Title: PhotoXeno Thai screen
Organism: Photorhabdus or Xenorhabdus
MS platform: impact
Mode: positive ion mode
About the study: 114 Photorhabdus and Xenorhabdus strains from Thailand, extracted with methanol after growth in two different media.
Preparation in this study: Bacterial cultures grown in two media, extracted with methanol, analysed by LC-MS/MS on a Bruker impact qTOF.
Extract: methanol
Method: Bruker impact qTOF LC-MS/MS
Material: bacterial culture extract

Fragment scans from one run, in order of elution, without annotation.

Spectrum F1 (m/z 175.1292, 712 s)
top (>60%): [97.0629, 107.0837, 115.0510, 127.0530, 128.0615, 129.0681, 147.1197, 157.0981]
high (25-60%): [103.0554, 109.9695, 117.0701, 118.0655, 119.9537, 128.9959, 130.0662, 133.1016]

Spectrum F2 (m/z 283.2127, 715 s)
top (>60%): [95.0597, 192.0934, 220.0890, 283.2156]
high (25-60%): [191.0863, 203.0838, 205.1000]
mid (5-25%): [95.0840, 96.0627, 107.0593, 108.0654, 109.0752, 115.0582, 121.0751, 122.0865, 126.1324, 129.0691, 135.0915, 142.0400, 149.1074, 155.0608, 180.0788, 191.1385, 193.0989, 202.0806, 204.0907, 205.1705, 206.1732, 219.0811, 220.1403, 221.0922, 224.2373, 226.2526, 235.1182, 240.2696, 251.8327]

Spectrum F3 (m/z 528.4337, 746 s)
top (>60%): [254.2842, 272.2946]
high (25-60%): [239.1390, 385.3789]
mid (5-25%): [133.0852, 195.1131, 211.1442, 255.2874, 273.2981, 367.3673, 386.3806, 510.4262]
low (<5%): [97.1002, 102.0665, 116.0694, 124.0797, 126.0543, 144.0653, 187.1449, 240.1425, 257.1492, 282.2791, 368.3720, 466.4012, 511.4308]

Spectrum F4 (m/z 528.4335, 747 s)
top (>60%): [254.2844, 272.2949]
high (25-60%): [239.1391, 385.3787]
mid (5-25%): [102.0666, 126.0541, 133.0846, 195.1129, 211.1444, 255.2876, 273.2983, 367.3680, 386.3820, 510.4268]
low (<5%): [97.1001, 111.1168, 116.0697, 124.0801, 144.0648, 155.0983, 177.1121, 187.1447, 229.1539, 240.1424, 257.1497, 282.2787, 466.4019, 511.4304]

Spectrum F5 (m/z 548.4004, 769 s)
top (>60%): [548.4026]
mid (5-25%): [102.0664, 124.0800, 133.0854, 146.0933, 504.3779]
low (<5%): [99.0793, 108.0846, 111.0739, 115.0735, 117.0901, 131.0683, 134.0890, 144.0750, 155.0975, 168.1055, 175.0966, 175.1335, 177.1113, 178.1141, 178.1434, 199.1274, 217.0912, 221.1383, 251.1376, 405.3452, 407.3529, 486.3686, 505.3776, 505.4275, 506.3853, 530.3966, 531.3930, 545.3970, 546.4038, 546.4883]
